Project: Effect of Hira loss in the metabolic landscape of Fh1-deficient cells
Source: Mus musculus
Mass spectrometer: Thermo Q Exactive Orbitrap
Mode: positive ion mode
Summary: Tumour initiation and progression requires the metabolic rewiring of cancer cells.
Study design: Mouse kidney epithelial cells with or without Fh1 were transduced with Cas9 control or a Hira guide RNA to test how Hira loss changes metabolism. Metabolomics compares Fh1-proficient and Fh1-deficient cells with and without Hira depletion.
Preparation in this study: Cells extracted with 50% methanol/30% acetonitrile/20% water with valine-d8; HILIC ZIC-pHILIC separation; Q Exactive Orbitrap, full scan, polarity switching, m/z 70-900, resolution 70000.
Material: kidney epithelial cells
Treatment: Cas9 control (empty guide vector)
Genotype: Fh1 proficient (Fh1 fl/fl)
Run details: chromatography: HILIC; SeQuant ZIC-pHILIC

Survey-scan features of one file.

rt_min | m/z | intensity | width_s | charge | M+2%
4.12 | 162.076 | 3.0e6 | 13 | 1 | -
4.16 | 101.071 | 2.1e7 | 17 | - | -
4.16 | 133.105 | 1.4e7 | 8 | - | -
4.16 | 83.060 | 1.0e7 | 15 | 1 | -
4.16 | 104.071 | 7.7e6 | 7 | - | -
4.16 | 112.087 | 6.8e6 | 18 | - | -
4.16 | 79.021 | 3.5e6 | 15 | - | -
4.20 | 338.160 | 3.7e6 | 10 | 1 | -
4.22 | 127.073 | 6.8e7 | 10 | 1 | -
4.28 | 118.086 | 8.0e8 | 15 | 1 | -
4.28 | 86.096 | 8.7e7 | 12 | 1 | -
4.28 | 514.312 | 4.1e6 | 44 | - | -
4.28 | 132.106 | 3.3e6 | 13 | - | -
4.30 | 133.105 | 3.6e7 | 14 | 1 | -
4.32 | 118.082 | 4.6e6 | 16 | - | -
4.32 | 235.165 | 4.4e6 | 10 | 1 | -
4.32 | 343.189 | 3.1e6 | 21 | 1 | -
4.33 | 86.096 | 1.1e8 | 9 | 1 | -
4.33 | 119.090 | 3.2e7 | 8 | 1 | -
4.33 | 104.071 | 4.5e6 | 8 | - | -
4.35 | 133.032 | 4.6e6 | 7 | - | -
4.35 | 132.097 | 4.1e6 | 9 | - | -
4.37 | 83.060 | 9.0e6 | 9 | - | -
4.45 | 124.087 | 5.2e6 | 14 | - | -
4.55 | 83.060 | 8.0e6 | 5 | - | -
4.55 | 361.145 | 5.5e6 | 15 | - | -
4.57 | 150.058 | 3.9e8 | 14 | 1 | 4
4.57 | 133.032 | 7.0e7 | 14 | 1 | 4
4.57 | 151.062 | 2.3e7 | 14 | 1 | 4
4.57 | 104.053 | 1.5e7 | 14 | 1 | 4
4.62 | 118.086 | 1.1e7 | 7 | - | -
4.62 | 104.070 | 6.2e6 | 15 | - | -
4.68 | 112.087 | 7.2e6 | 10 | - | -
4.68 | 143.081 | 5.3e6 | 38 | - | -
4.72 | 95.060 | 4.1e6 | 20 | - | -
4.74 | 124.087 | 5.4e6 | 7 | - | -
4.74 | 123.055 | 4.7e6 | 58 | - | -
4.80 | 104.071 | 5.9e6 | 6 | - | -
4.88 | 205.097 | 7.8e7 | 15 | 1 | 1
4.88 | 188.070 | 4.4e7 | 15 | 1 | 1
4.88 | 416.184 | 7.8e6 | 16 | 1 | 3
4.88 | 423.182 | 4.0e6 | 86 | - | -
4.96 | 132.102 | 5.3e6 | 5 | - | -
4.97 | 166.097 | 6.6e6 | 298 | - | -
5.01 | 143.081 | 5.5e6 | 16 | 1 | -
5.01 | 125.071 | 3.2e6 | 40 | - | -
5.03 | 104.071 | 7.7e6 | 16 | - | -
5.15 | 101.071 | 2.4e7 | 65 | 1 | -
5.15 | 104.071 | 1.4e7 | 8 | 1 | -
5.15 | 112.087 | 1.1e7 | 32 | 1 | -
5.15 | 95.060 | 6.5e6 | 22 | 1 | -
5.15 | 143.081 | 6.2e6 | 80 | - | -
5.15 | 79.021 | 3.0e6 | 14 | - | -
5.17 | 83.060 | 9.5e6 | 22 | - | -
5.27 | 72.081 | 3.5e6 | 9 | - | -
5.29 | 148.097 | 3.0e6 | 18 | 1 | -
5.37 | 72.081 | 9.6e6 | 6 | - | -
5.40 | 126.136 | 1.8e7 | 7 | - | -
5.40 | 83.060 | 7.5e6 | 4 | - | -
5.40 | 80.131 | 2.9e6 | 7 | - | -
5.42 | 72.081 | 1.8e7 | 3 | - | -
5.44 | 119.089 | 1.5e7 | 12 | - | -
5.44 | 194.084 | 8.7e6 | 118 | 1 | -
5.48 | 500.296 | 3.9e6 | 26 | - | -
5.50 | 72.081 | 2.9e7 | 5 | - | -
5.52 | 83.060 | 7.3e6 | 10 | - | -
5.54 | 80.131 | 1.1e7 | 8 | - | -
5.58 | 72.081 | 3.8e7 | 9 | 1 | -
5.58 | 171.113 | 2.4e7 | 281 | - | -
5.58 | 130.086 | 3.0e6 | 20 | - | -
5.60 | 118.086 | 3.2e8 | 19 | 1 | -
5.60 | 159.113 | 4.6e6 | 20 | 1 | -
5.66 | 126.136 | 1.0e8 | 16 | 1 | -
5.66 | 104.071 | 5.7e6 | 10 | - | -
5.68 | 72.081 | 3.0e7 | 7 | - | -
5.68 | 80.131 | 1.6e7 | 13 | 1 | -
5.68 | 83.060 | 7.7e6 | 7 | - | -
5.75 | 244.094 | 1.8e7 | 22 | 1 | -
5.75 | 119.090 | 1.1e7 | 9 | - | -
5.83 | 101.071 | 1.5e7 | 34 | - | -
5.83 | 83.060 | 7.4e6 | 12 | - | -
5.83 | 112.087 | 6.5e6 | 35 | - | -
5.91 | 70.065 | 9.4e6 | 8 | - | -
5.97 | 116.066 | 4.6e6 | 24 | - | -
6.01 | 112.087 | 4.2e6 | 9 | - | -
6.03 | 116.065 | 3.0e6 | 10 | - | -
6.06 | 70.065 | 1.9e7 | 7 | 1 | -
6.06 | 116.066 | 8.6e6 | 19 | - | -
6.10 | 116.071 | 1.2e9 | 22 | 1 | -
6.10 | 117.074 | 7.1e7 | 22 | 1 | -
6.10 | 157.097 | 6.8e6 | 24 | 1 | -
6.10 | 231.134 | 3.4e6 | 17 | - | -
6.14 | 70.065 | 2.1e7 | 12 | 1 | -
6.14 | 116.076 | 3.6e6 | 22 | 1 | 8
6.18 | 327.158 | 1.7e7 | 41 | 1 | 2
6.18 | 83.060 | 8.3e6 | 20 | - | -
6.36 | 101.071 | 1.9e7 | 56 | - | -
6.36 | 83.060 | 8.2e6 | 29 | - | -
6.36 | 125.071 | 3.3e6 | 52 | - | -
6.41 | 112.087 | 7.5e6 | 18 | - | -
6.43 | 95.060 | 5.0e6 | 57 | - | -
6.47 | 104.071 | 6.2e6 | 13 | - | -
6.47 | 146.081 | 3.6e6 | 18 | 1 | -
6.67 | 104.071 | 5.1e6 | 7 | - | -
6.67 | 122.081 | 5.1e6 | 12 | 1 | 3
6.69 | 333.168 | 4.9e6 | 15 | 1 | 5
6.71 | 112.087 | 6.1e6 | 10 | - | -
6.74 | 423.182 | 7.2e6 | 28 | 1 | -
6.74 | 124.087 | 6.7e6 | 215 | - | -
6.76 | 170.092 | 1.5e7 | 44 | 1 | -
6.78 | 83.060 | 9.8e6 | 8 | 1 | -
6.78 | 104.070 | 5.7e6 | 12 | - | -
6.80 | 112.087 | 5.1e6 | 8 | - | -
6.86 | 112.087 | 4.5e6 | 6 | - | -
6.88 | 393.168 | 5.2e6 | 22 | - | -
6.88 | 214.098 | 3.6e6 | 46 | - | -
6.88 | 445.164 | 3.4e6 | 28 | - | -
6.90 | 212.105 | 3.2e6 | 46 | - | -
6.92 | 83.060 | 7.2e6 | 13 | - | -
6.92 | 104.070 | 4.8e6 | 17 | - | -
6.92 | 143.081 | 4.4e6 | 21 | - | -
6.94 | 234.077 | 1.3e7 | 29 | 1 | 5
6.96 | 212.084 | 3.3e6 | 45 | - | -
6.96 | 212.103 | 3.1e6 | 36 | - | -
6.97 | 162.112 | 9.3e7 | 21 | 1 | 1
6.99 | 182.081 | 1.7e8 | 25 | 1 | -
6.99 | 165.054 | 3.0e7 | 24 | 1 | 1
6.99 | 136.076 | 2.1e7 | 27 | 1 | -
6.99 | 119.049 | 4.8e6 | 25 | 1 | -
7.01 | 147.044 | 4.0e6 | 25 | 1 | -
7.05 | 116.070 | 9.0e6 | 5 | - | -
7.05 | 123.044 | 7.7e6 | 23 | 1 | -
7.07 | 83.060 | 6.5e6 | 6 | - | -
7.15 | 101.071 | 9.7e6 | 29 | - | -
7.15 | 83.060 | 6.4e6 | 13 | - | -
7.21 | 146.117 | 2.4e7 | 21 | 1 | -
7.30 | 83.060 | 6.6e6 | 23 | - | -
7.53 | 499.056 | 3.2e6 | 34 | - | -
7.55 | 713.065 | 1.8e7 | 30 | - | -
7.55 | 709.071 | 7.3e6 | 32 | - | -
7.57 | 719.056 | 3.3e6 | 34 | - | -
7.65 | 711.068 | 1.5e7 | 29 | - | -
7.65 | 715.062 | 1.4e7 | 31 | 1 | 58
7.65 | 446.053 | 3.1e6 | 30 | - | -
7.67 | 338.049 | 3.2e6 | 29 | - | -
7.71 | 183.086 | 3.8e6 | 15 | 1 | -
7.71 | 104.070 | 3.1e6 | 6 | - | -
7.77 | 205.068 | 7.6e6 | 7 | 1 | -
7.77 | 125.071 | 3.0e6 | 7 | - | -
7.79 | 83.060 | 6.3e6 | 16 | - | -
7.82 | 143.081 | 4.9e6 | 12 | - | -
7.82 | 170.092 | 3.8e6 | 43 | 1 | -
7.90 | 175.108 | 1.7e7 | 16 | 1 | -
7.90 | 104.070 | 1.1e7 | 13 | - | -
7.90 | 143.081 | 5.3e6 | 19 | - | -
7.90 | 186.124 | 4.1e6 | 84 | 1 | -
7.90 | 125.071 | 3.6e6 | 59 | 1 | -
7.92 | 198.089 | 6.4e6 | 22 | 1 | -
7.92 | 166.053 | 5.3e6 | 13 | 1 | 4
7.96 | 95.060 | 5.9e6 | 7 | 1 | -
7.98 | 101.071 | 2.0e7 | 52 | 1 | -
7.98 | 112.087 | 9.4e6 | 36 | - | -
7.98 | 83.060 | 8.0e6 | 9 | - | -
8.00 | 104.070 | 1.2e7 | 8 | - | -
8.06 | 83.060 | 7.5e6 | 5 | - | -
8.08 | 423.182 | 9.1e6 | 61 | - | -
8.15 | 143.081 | 4.8e6 | 43 | - | -
8.19 | 104.070 | 1.5e7 | 8 | - | -
8.21 | 315.158 | 4.8e6 | 46 | - | -
8.27 | 247.128 | 1.1e7 | 12 | 1 | -
8.35 | 212.087 | 3.3e6 | 31 | - | -
8.35 | 382.200 | 3.1e6 | 39 | - | -
8.37 | 171.113 | 3.0e7 | 74 | 1 | -
8.37 | 116.070 | 6.3e6 | 5 | 1 | -
8.37 | 124.087 | 5.5e6 | 3 | - | -
8.37 | 214.099 | 4.0e6 | 76 | - | -
8.38 | 106.086 | 5.8e6 | 17 | - | -
8.42 | 83.060 | 7.2e6 | 24 | - | -
8.44 | 120.065 | 4.2e6 | 6 | - | -
8.46 | 229.118 | 3.0e6 | 68 | 1 | -
8.52 | 445.164 | 1.0e7 | 44 | - | -
8.52 | 235.080 | 4.4e6 | 37 | - | -
8.54 | 112.087 | 8.1e6 | 15 | - | -
8.56 | 250.051 | 5.6e6 | 39 | 1 | -
8.56 | 124.087 | 5.2e6 | 28 | - | -
8.58 | 83.060 | 6.8e6 | 6 | - | -
8.60 | 234.077 | 6.0e7 | 38 | - | -
8.60 | 102.055 | 2.3e7 | 6 | - | -
8.60 | 121.069 | 1.1e7 | 6 | - | -
8.62 | 212.095 | 4.9e8 | 77 | 1 | 4
8.62 | 194.084 | 1.1e7 | 76 | - | -
8.65 | 120.065 | 2.5e8 | 14 | 1 | 1
8.65 | 102.055 | 2.7e7 | 5 | 1 | -
8.65 | 212.105 | 3.3e6 | 77 | - | -
8.67 | 74.060 | 1.7e7 | 7 | 1 | -
8.69 | 212.103 | 3.0e6 | 73 | - | -
8.73 | 212.084 | 3.6e6 | 61 | - | -
8.75 | 104.070 | 9.8e6 | 7 | - | -
8.75 | 83.060 | 6.9e6 | 14 | - | -
8.75 | 124.087 | 5.4e6 | 23 | - | -
